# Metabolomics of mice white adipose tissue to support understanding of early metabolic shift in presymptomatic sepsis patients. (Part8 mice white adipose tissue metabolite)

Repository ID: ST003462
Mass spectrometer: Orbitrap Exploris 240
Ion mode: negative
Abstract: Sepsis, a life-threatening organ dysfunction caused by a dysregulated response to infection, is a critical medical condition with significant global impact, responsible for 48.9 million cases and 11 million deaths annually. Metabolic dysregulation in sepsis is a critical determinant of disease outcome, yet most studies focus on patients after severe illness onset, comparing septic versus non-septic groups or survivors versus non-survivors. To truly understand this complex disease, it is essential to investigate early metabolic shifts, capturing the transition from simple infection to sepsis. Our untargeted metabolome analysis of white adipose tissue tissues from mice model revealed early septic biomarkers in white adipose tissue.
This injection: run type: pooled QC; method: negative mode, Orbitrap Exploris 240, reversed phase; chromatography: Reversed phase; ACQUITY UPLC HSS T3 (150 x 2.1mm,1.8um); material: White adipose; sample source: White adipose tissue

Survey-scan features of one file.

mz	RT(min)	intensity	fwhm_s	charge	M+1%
180.862	1.03	8.4e4	4	-	-
91.912	1.03	6.1e4	35	-	-
220.909	1.03	5.6e4	5	-	-
275.906	1.03	4.2e4	6	-	-
324.795	1.03	3.9e4	4	-	-
155.909	1.03	3.5e4	21	-	-
103.920	1.03	3.5e4	40	-	-
168.836	1.04	1.3e5	4	-	-
172.830	1.04	1.2e5	4	-	-
522.773	1.04	3.4e4	4	-	-
75.009	1.04	3.2e4	29	-	-
625.187	1.05	7.2e4	3	-	-
210.885	1.05	4.7e4	2	-	-
226.966	1.06	6.2e4	3	-	-
258.916	1.08	1.8e5	3	-	-
242.944	1.08	1.1e5	3	-	-
192.929	1.08	7.3e4	3	-	-
299.919	1.08	3.5e4	3	-	-
159.869	1.09	2.0e5	4	-	-
327.010	1.09	1.6e5	3	-	-
130.958	1.09	1.2e5	3	-	-
146.946	1.09	6.7e4	2	-	-
203.074	1.11	9.8e4	7	-	-
138.860	1.11	8.6e4	9	-	-
289.033	1.11	8.2e4	5	-	-
201.071	1.12	1.8e5	5	-	-
157.863	1.12	1.0e5	3	-	-
219.082	1.12	9.5e4	5	-	-
129.019	1.12	7.9e4	5	-	-
136.910	1.13	1.6e5	5	-	-
203.087	1.13	1.4e5	5	-	-
138.907	1.13	6.3e4	5	-	-
241.758	1.14	1.7e5	3	-	-
243.755	1.14	1.3e5	3	-	-
193.035	1.14	1.2e5	5	-	-
191.020	1.14	1.0e5	5	-	-
179.842	1.15	1.9e5	5	-	-
203.844	1.15	1.8e5	5	-	-
108.012	1.15	1.8e5	3	-	-
177.845	1.15	1.5e5	4	-	-
159.855	1.15	1.2e5	2	-	-
300.049	1.15	1.1e5	4	-	-
271.827	1.17	1.4e5	3	-	-
235.850	1.17	1.2e5	3	-	-
273.824	1.17	1.2e5	3	-	-
129.867	1.17	1.0e5	3	-	-
211.831	1.17	9.8e4	3	-	-
123.878	1.17	6.1e4	3	-	-
200.933	1.17	5.4e4	12	-	-
223.840	1.18	4.3e4	3	-	-
221.842	1.19	1.9e5	3	-	-
127.051	1.19	1.7e5	3	-	-
244.987	1.19	1.1e5	3	-	-
162.849	1.19	8.2e4	3	-	-
162.830	1.19	7.6e4	3	-	-
162.832	1.19	7.5e4	4	-	-
224.827	1.19	7.4e4	2	-	-
219.863	1.19	7.3e4	3	-	-
222.830	1.19	7.2e4	2	-	-
234.958	1.19	6.9e4	3	-	-
227.960	1.19	4.4e4	3	-	-
242.916	1.20	1.6e5	3	-	-
185.866	1.20	1.6e5	3	-	-
270.935	1.20	1.5e5	3	-	-
214.880	1.20	1.3e5	3	-	-
159.879	1.20	1.2e5	3	-	-
74.025	1.20	1.1e5	5	-	-
244.913	1.20	1.1e5	2	-	-
272.932	1.20	9.8e4	3	-	-
161.876	1.20	7.4e4	3	-	-
248.922	1.20	5.8e4	3	-	-
229.937	1.21	1.7e5	3	-	-
131.083	1.21	1.2e5	3	-	-
243.924	1.21	1.2e5	3	-	-
275.054	1.21	9.9e4	4	-	-
292.072	1.21	9.6e4	3	-	-
207.947	1.21	9.4e4	3	-	-
245.921	1.21	7.5e4	3	-	-
159.869	1.21	6.9e4	4	-	-
299.919	1.21	5.3e4	3	-	-
175.073	1.21	3.9e4	3	-	-
353.070	1.21	3.6e4	2	-	-
277.051	1.21	3.2e4	3	-	-
403.149	1.22	1.8e5	2	-	-
339.838	1.22	1.7e5	5	1	14
157.931	1.22	1.6e5	3	-	-
185.947	1.22	1.6e5	3	-	-
165.040	1.22	1.3e5	3	-	-
240.973	1.22	1.2e5	2	-	-
143.952	1.22	1.2e5	3	-	-
293.049	1.22	1.2e5	5	-	-
102.056	1.22	1.1e5	3	-	-
175.942	1.22	1.1e5	3	-	-
141.936	1.22	9.7e4	5	-	-
124.991	1.22	9.5e4	3	-	-
271.919	1.22	8.2e4	2	-	-
189.940	1.22	7.1e4	3	-	-
186.934	1.22	7.1e4	3	-	-
219.062	1.22	6.5e4	3	-	-
129.936	1.22	6.2e4	3	-	-
